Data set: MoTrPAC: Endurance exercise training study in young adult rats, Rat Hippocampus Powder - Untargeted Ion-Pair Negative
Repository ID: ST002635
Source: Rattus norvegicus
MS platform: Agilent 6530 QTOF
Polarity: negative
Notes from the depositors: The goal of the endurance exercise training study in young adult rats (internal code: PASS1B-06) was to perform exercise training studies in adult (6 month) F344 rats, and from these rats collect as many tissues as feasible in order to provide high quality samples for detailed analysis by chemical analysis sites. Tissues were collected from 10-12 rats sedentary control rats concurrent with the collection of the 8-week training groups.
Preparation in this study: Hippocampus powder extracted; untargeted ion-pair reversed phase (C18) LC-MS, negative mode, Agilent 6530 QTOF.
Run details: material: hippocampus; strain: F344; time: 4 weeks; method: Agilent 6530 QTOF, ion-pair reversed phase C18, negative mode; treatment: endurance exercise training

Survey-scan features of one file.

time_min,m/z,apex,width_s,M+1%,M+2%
15.27,684.409,2.8e3,7,-,-
15.27,613.287,2.2e3,5,-,-
15.27,792.186,1.5e3,8,-,-
15.27,566.501,1.3e3,7,-,-
15.27,495.301,1.2e3,9,-,-
15.27,112.986,1.1e3,16,-,-
15.27,790.582,1.0e3,13,-,-
15.29,534.282,2.2e3,9,-,-
15.29,622.233,2.2e3,6,34,-
15.29,1080.673,2.0e3,13,-,-
15.29,1019.649,1.8e3,8,54,-
15.29,528.475,1.8e3,18,48,-
15.29,707.211,1.7e3,4,-,-
15.29,1117.566,1.5e3,5,55,-
15.29,652.384,1.2e3,7,-,-
15.29,1041.634,1.1e3,8,-,-
15.30,724.303,3.7e3,11,39,-
15.30,143.992,3.3e3,14,-,-
15.30,983.212,2.6e3,11,45,-
15.30,1075.693,2.5e3,13,66,-
15.30,1032.589,2.5e3,7,52,26
15.30,1131.680,1.8e3,7,87,-
15.30,1023.646,1.7e3,7,53,-
15.30,803.330,1.7e3,10,52,-
15.30,1026.319,1.6e3,8,-,-
15.30,688.387,1.4e3,10,-,-
15.30,141.017,1.1e3,17,-,-
15.30,605.478,1.1e3,6,-,-
15.32,722.535,3.4e3,5,52,18
15.32,970.136,3.1e3,6,-,-
15.32,1134.656,3.0e3,5,59,-
15.32,950.387,2.6e3,6,40,-
15.32,809.279,2.3e3,10,-,-
15.32,530.312,1.6e3,12,-,-
15.32,820.518,1.4e3,13,51,-
15.32,685.409,1.3e3,8,-,-
15.32,891.284,1.3e3,8,-,-
15.32,390.311,1.2e3,12,-,-
15.34,480.309,4.5e3,11,32,-
15.34,721.328,4.4e3,8,35,-
15.34,718.354,4.0e3,8,35,-
15.34,227.202,2.8e3,5,-,-
15.34,540.332,2.6e3,5,42,-
15.34,806.500,2.1e3,8,58,-
15.34,351.222,1.1e3,5,-,-
15.35,572.318,3.2e3,10,41,-
15.35,1045.666,2.3e3,8,65,-
15.35,461.291,1.9e3,6,-,-
15.35,806.304,1.9e3,10,39,-
15.35,1067.647,1.8e3,6,53,-
15.35,1052.335,1.8e3,12,57,-
15.35,484.365,1.7e3,6,51,-
15.35,664.379,1.5e3,8,-,-
15.35,894.255,1.4e3,9,59,-
15.35,742.272,1.2e3,12,-,-
15.35,321.211,1.2e3,7,-,-
15.35,487.342,9.7e2,11,-,-
15.37,1152.163,4.6e3,10,35,-
15.37,569.342,1.8e3,9,-,-
15.37,1152.627,1.6e3,7,-,-
15.37,312.177,1.4e3,12,-,-
15.37,485.282,1.1e3,8,-,-
15.37,810.284,1.0e3,11,-,-
15.39,648.250,2.8e3,8,40,-
15.39,1058.604,2.0e3,5,-,-
15.39,1143.580,1.2e3,12,103,-
15.39,1073.136,1.1e3,9,-,-
15.39,713.399,1.1e3,10,-,-
15.39,699.383,1.0e3,5,-,-
15.39,562.316,9.8e2,8,-,-
15.39,1023.483,9.6e2,13,-,-
15.40,560.299,3.3e3,6,44,-
15.40,556.307,1.9e3,9,-,-
15.40,733.227,1.9e3,10,-,-
15.40,818.205,1.5e3,8,-,-
15.40,421.237,1.4e3,7,-,-
15.40,668.628,9.7e2,20,-,-
15.40,718.411,9.7e2,11,-,-
15.42,999.641,2.4e3,6,96,-
15.42,729.386,1.7e3,11,64,-
15.42,1084.620,1.7e3,6,41,-
15.42,744.369,1.2e3,6,-,-
15.42,788.615,1.2e3,20,-,-
15.42,748.552,9.9e2,13,53,-
15.44,1189.663,3.3e3,6,77,31
15.44,470.263,2.3e3,19,-,-
15.44,750.318,2.1e3,8,-,-
15.44,747.338,2.1e3,9,-,-
15.44,506.325,1.9e3,9,36,-
15.44,1101.708,1.5e3,5,-,-
15.44,435.252,1.4e3,7,-,-
15.44,988.160,1.2e3,9,-,-
15.44,806.620,1.1e3,19,-,-
15.44,395.248,1.0e3,6,-,-
15.45,1093.202,4.7e3,10,39,15
15.45,633.353,2.4e3,8,49,-
15.47,822.568,4.4e3,6,-,-
15.47,1178.180,3.9e3,9,41,-
15.47,511.304,3.1e3,5,30,-
15.47,656.478,1.8e3,4,-,-
15.47,576.217,1.7e3,4,-,-
15.47,696.379,1.5e3,8,-,-
15.47,681.371,1.5e3,11,-,-
15.47,552.334,1.4e3,15,-,-
15.47,835.294,1.3e3,8,-,-
15.47,821.433,1.2e3,7,-,-
15.47,582.165,1.0e3,6,-,-
15.49,491.239,3.7e3,4,-,-
15.49,677.455,3.4e3,4,70,-
15.49,494.214,3.4e3,6,-,-
15.49,497.189,2.6e3,5,-,-
15.49,681.322,2.0e3,6,-,-
15.49,667.355,1.8e3,12,-,-
15.49,678.397,1.3e3,20,-,-
15.49,570.339,1.0e3,10,-,-
15.50,984.152,2.9e3,5,-,-
15.50,854.253,2.8e3,6,42,-
15.50,253.217,2.4e3,8,-,-
15.50,494.331,1.9e3,9,-,-
15.50,335.221,1.5e3,9,-,-
15.50,439.276,1.4e3,5,-,-
15.50,933.559,1.3e3,5,-,-
15.50,444.308,1.2e3,4,-,-
15.52,769.277,3.7e3,6,32,-
15.52,939.229,2.6e3,6,22,-
15.52,1024.207,2.4e3,5,-,-
15.52,725.324,1.9e3,7,-,-
15.52,1109.184,1.8e3,6,-,-
15.52,1194.160,1.5e3,5,-,-
15.52,496.310,1.3e3,23,-,-
15.52,471.262,1.1e3,12,-,-
15.52,338.194,1.1e3,5,-,-
15.54,521.261,3.7e3,6,22,-
15.54,606.239,2.9e3,7,-,-
15.54,537.321,1.7e3,5,-,-
15.54,608.320,1.6e3,8,-,-
15.54,579.439,1.4e3,5,-,-
15.54,707.392,1.3e3,15,62,-
15.54,738.427,1.3e3,6,-,-
15.54,1116.100,1.1e3,8,-,-
15.55,776.193,2.0e3,5,-,-
15.55,691.216,2.0e3,7,28,-
15.55,544.281,1.6e3,18,-,-
15.55,861.171,1.6e3,7,-,-
15.55,1031.129,1.1e3,7,-,-
15.55,725.397,1.0e3,12,-,-
15.57,549.243,3.7e3,8,33,-
15.57,909.558,2.3e3,6,43,-
15.57,640.170,2.2e3,5,-,-
15.57,881.414,1.7e3,5,-,-
15.57,883.543,1.4e3,6,-,-
15.57,946.149,1.3e3,8,-,-
15.57,725.145,1.1e3,5,-,-
15.57,719.199,1.0e3,4,-,-
15.57,906.581,1.0e3,5,-,-
15.57,728.215,9.7e2,6,-,-
15.59,552.217,4.5e3,8,30,-
15.59,555.192,3.9e3,7,26,-
15.59,631.257,3.9e3,6,-,-
15.59,485.145,3.8e3,7,24,44
15.59,799.412,3.4e3,6,39,22
15.59,796.436,3.4e3,6,68,-
15.59,558.262,3.3e3,5,38,-
15.59,558.167,3.1e3,9,23,-
15.59,634.220,2.2e3,6,32,-
15.59,1040.654,2.1e3,5,78,-
15.59,716.237,2.0e3,7,-,-
15.59,1037.680,2.0e3,4,82,-
15.59,637.195,1.8e3,8,-,-
15.59,793.461,1.7e3,6,57,-
15.59,884.391,1.5e3,4,-,-
15.59,557.392,1.3e3,6,-,-
15.59,801.216,1.2e3,8,-,-
15.59,878.438,1.1e3,4,-,-
15.59,726.393,1.1e3,6,-,-
15.59,387.026,9.6e2,29,-,-
15.60,470.257,4.7e3,10,-,-
15.60,609.277,4.0e3,6,22,-
15.60,541.325,2.3e3,6,-,-
15.60,390.267,2.2e3,8,-,-
15.60,643.145,1.7e3,7,-,-
15.60,1049.839,1.0e3,7,-,-
15.60,930.506,1.0e3,46,-,-
15.60,971.169,1.0e3,12,-,-
15.62,736.407,1.2e3,8,-,-
15.62,520.313,1.1e3,9,-,-
15.64,788.521,4.0e3,5,56,-
15.64,511.304,3.4e3,7,26,-
15.64,130.945,1.6e3,12,-,-
15.64,873.504,1.5e3,6,72,-
15.64,971.864,1.5e3,9,-,-
15.64,609.348,1.2e3,7,-,-
15.64,812.594,1.0e3,12,-,-
15.65,601.419,4.2e3,5,31,-
15.65,571.337,3.6e3,10,-,-
15.65,1032.565,2.7e3,5,61,17
15.65,568.357,2.7e3,12,-,-
15.65,1117.544,2.3e3,5,-,-
15.65,629.282,2.2e3,8,-,-
15.65,572.334,1.7e3,11,-,-
15.65,711.284,1.2e3,8,-,-
15.65,939.522,1.0e3,7,-,-
15.65,1050.843,1.0e3,8,-,-
15.65,983.646,1.0e3,6,-,-
15.65,882.617,9.8e2,48,-,-
15.67,925.605,3.5e3,5,76,-
15.67,947.585,3.1e3,5,53,-
15.67,605.456,2.3e3,6,-,-
15.67,947.521,1.1e3,30,-,-
15.67,63.994,1.1e3,11,-,-
15.69,626.307,2.1e3,6,-,-
15.69,361.237,1.7e3,8,-,-
15.69,923.533,1.3e3,6,-,-
15.70,567.342,3.3e3,7,-,-
15.72,564.366,2.4e3,10,-,-
15.72,634.339,2.1e3,10,56,-
15.72,998.169,2.0e3,6,42,-
15.72,589.389,1.4e3,24,-,-
15.72,822.273,1.1e3,9,-,-
15.72,737.298,1.0e3,8,-,-
15.72,821.034,9.7e2,20,-,-
15.74,806.621,1.4e3,7,62,-
15.74,923.523,1.2e3,8,83,-
15.75,480.309,3.6e3,8,-,-
15.75,650.265,1.1e3,7,-,-
15.77,543.341,3.3e3,11,-,-
15.77,327.196,2.8e3,49,-,-
15.77,565.370,1.1e3,11,-,-
15.79,540.366,2.5e3,8,37,-
15.79,952.403,2.3e3,7,50,29
15.79,805.443,2.1e3,7,49,-
15.80,670.331,3.4e3,6,36,-
15.80,755.308,3.4e3,8,23,-
15.80,840.285,3.2e3,8,46,-
15.82,544.289,2.1e3,8,-,-
15.82,415.307,1.7e3,15,-,-
15.82,771.442,1.3e3,5,62,-
15.84,464.312,2.3e3,8,-,-
15.84,465.319,1.4e3,8,-,-
15.84,665.093,1.1e3,16,-,-
15.85,329.249,3.1e3,5,-,-
15.85,570.350,1.5e3,8,-,-
15.85,414.223,9.7e2,10,-,-
15.87,525.294,1.4e3,8,-,-
15.87,1039.231,1.0e3,13,-,-
15.89,596.356,2.4e3,10,39,-
15.89,715.416,2.4e3,12,66,-
15.89,1032.369,1.9e3,8,62,-
15.89,1038.020,1.7e3,16,-,-
15.89,610.371,1.2e3,9,-,-
15.89,963.526,1.1e3,9,-,-
15.90,569.357,3.0e3,10,-,-
15.90,701.398,1.9e3,10,-,-
15.90,877.499,1.5e3,6,65,-
15.90,800.395,1.1e3,8,-,-
15.90,546.319,1.0e3,10,-,-
15.92,305.249,2.0e3,6,-,-
15.92,868.064,1.5e3,19,34,-
15.94,566.381,1.6e3,12,-,-
15.94,712.438,1.3e3,11,44,-
15.94,651.080,1.1e3,27,-,-
15.95,990.174,4.1e3,6,30,-
15.95,1160.130,2.4e3,7,41,-
15.95,1012.182,1.9e3,6,-,-
15.95,806.624,1.2e3,15,-,-
15.95,698.425,1.1e3,9,-,-
15.95,829.266,1.1e3,7,-,-
15.97,562.313,4.1e3,6,-,-
15.97,905.197,3.9e3,6,34,-
15.97,1075.154,3.4e3,5,22,24
15.97,562.358,2.2e3,9,-,-
15.97,552.352,2.2e3,7,40,-
15.97,647.290,1.4e3,6,-,-
15.97,574.333,1.3e3,11,-,-
15.97,568.316,1.1e3,5,-,-
15.99,1003.674,3.2e3,6,47,-
15.99,1173.626,1.7e3,5,42,-
15.99,644.317,1.3e3,7,-,-
16.00,1088.649,2.1e3,6,51,-
16.00,749.358,1.9e3,8,36,-
16.00,837.310,1.3e3,11,-,-
16.02,143.992,1.9e3,9,-,-
16.02,283.266,1.2e3,9,-,-
16.02,834.529,1.0e3,19,-,-
16.02,1051.516,1.0e3,12,59,-
16.04,1193.693,3.7e3,7,66,27
16.04,508.340,1.7e3,7,-,-
16.04,1105.740,1.3e3,6,44,-
16.05,860.599,3.7e3,6,39,-
16.05,504.217,2.5e3,10,-,-
16.05,752.332,1.9e3,14,-,-
16.05,863.576,1.9e3,7,86,-
16.05,586.530,1.4e3,7,-,-
16.05,923.865,1.1e3,8,92,50
16.05,589.194,1.1e3,8,-,-
16.05,922.287,1.1e3,15,-,-
16.05,568.362,1.0e3,10,-,-
16.05,948.556,9.7e2,7,-,-
16.07,618.432,4.1e3,6,33,-
16.07,501.243,2.3e3,7,34,-
16.07,506.325,2.1e3,9,33,-
16.07,507.191,1.7e3,8,-,-
16.07,700.433,1.6e3,7,-,-
16.07,811.679,1.6e3,5,53,-
16.07,949.541,1.3e3,25,-,-
16.07,586.221,1.3e3,6,-,-
16.07,592.168,1.1e3,6,-,-
16.07,697.461,1.0e3,5,-,-
16.09,425.189,3.2e3,8,-,-
16.09,437.144,1.8e3,8,-,-
16.09,494.331,1.3e3,21,-,-
16.09,898.508,1.3e3,25,-,-
16.09,945.576,1.1e3,6,-,-
16.09,496.310,1.1e3,36,-,-
16.10,1181.196,2.6e3,11,-,-
16.12,608.392,3.6e3,12,28,-
16.14,931.529,1.4e3,34,-,-
16.14,866.300,1.1e3,10,-,-
16.14,951.276,1.1e3,8,42,-
16.14,757.314,1.1e3,19,-,-
16.15,696.346,1.4e3,11,54,-
16.17,537.489,4.6e3,6,32,-
16.17,804.614,3.4e3,8,-,-
16.17,949.879,1.2e3,11,78,-
16.17,481.124,1.1e3,28,-,-
16.19,416.242,3.5e3,7,22,-
16.19,413.268,2.1e3,7,34,-
16.19,533.208,2.0e3,7,-,-
16.19,641.474,1.5e3,6,-,-
16.19,890.727,1.0e3,4,-,-
16.20,445.255,4.6e3,8,26,-
16.20,667.490,3.3e3,6,31,-
16.20,635.502,3.3e3,5,55,-
16.20,451.205,3.3e3,7,23,-
16.20,670.463,2.9e3,6,29,-
16.20,530.233,2.5e3,8,30,-
16.20,611.544,2.0e3,7,-,-
16.20,463.160,1.4e3,7,-,-
16.20,669.460,1.3e3,9,-,-
16.20,612.235,1.1e3,8,-,-
16.22,527.258,2.0e3,8,-,-
16.22,328.197,1.1e3,7,-,-
16.22,732.449,1.0e3,11,66,-
16.25,868.064,1.4e3,65,-,-
16.25,1026.195,1.2e3,6,-,-
16.27,312.173,1.4e3,17,-,-
16.27,908.533,1.1e3,17,58,-
16.27,1124.208,1.1e3,15,-,-
16.27,865.588,1.0e3,29,-,-
16.29,634.271,3.3e3,8,26,-
16.29,889.201,2.5e3,8,35,-
16.29,974.182,2.2e3,7,-,-
16.29,546.318,2.2e3,6,41,-
16.29,1059.160,2.0e3,7,-,-
16.29,1144.136,1.8e3,7,38,-
16.30,719.248,3.2e3,8,32,-
16.30,804.226,2.5e3,8,-,-
16.30,418.299,1.5e3,6,-,-
16.30,846.523,1.0e3,19,-,-
16.32,435.289,1.1e3,6,-,-
16.34,231.944,2.3e3,57,-,-
16.35,1122.997,1.6e3,50,-,-
16.35,484.275,1.2e3,17,-,-
16.37,569.359,1.5e3,8,-,-
16.37,491.324,1.1e3,101,-,-
16.37,761.579,1.0e3,13,-,-
16.39,444.315,2.1e3,6,-,-
16.39,492.320,2.0e3,14,-,-
16.39,1049.012,1.7e3,7,46,-
16.39,490.332,1.3e3,9,-,-
16.39,1077.142,1.0e3,59,-,-
16.40,828.498,1.0e3,13,-,-
16.40,545.286,9.8e2,21,-,-
16.40,562.931,9.7e2,10,-,-
16.42,468.283,1.0e3,21,-,-
16.44,1049.513,2.0e3,7,-,-
16.44,443.249,1.5e3,6,-,-
16.44,961.530,9.9e2,11,-,-
16.45,307.264,1.2e3,10,-,-
16.47,913.580,1.3e3,9,-,-
16.49,467.288,1.6e3,11,-,-
16.49,914.581,1.3e3,6,-,-
16.49,826.489,1.2e3,26,-,-
16.49,1124.215,1.2e3,8,-,-
16.49,929.112,1.1e3,40,-,-
16.50,889.523,1.4e3,29,57,-
16.52,1116.503,2.5e3,8,-,-
16.52,861.508,1.6e3,7,66,-
16.52,269.249,1.6e3,7,-,-
16.52,402.298,1.3e3,24,-,-
16.52,1137.003,1.1e3,11,-,-
16.52,836.507,9.6e2,22,-,-
16.54,351.252,1.1e3,6,-,-
16.55,1083.024,3.5e3,9,108,-
16.55,1094.018,2.4e3,7,71,-
16.55,1157.989,1.7e3,9,109,-
16.55,494.331,1.6e3,14,-,-
16.57,748.487,1.6e3,10,38,-
16.57,1084.530,1.3e3,12,-,-
16.59,1084.027,2.6e3,11,-,-
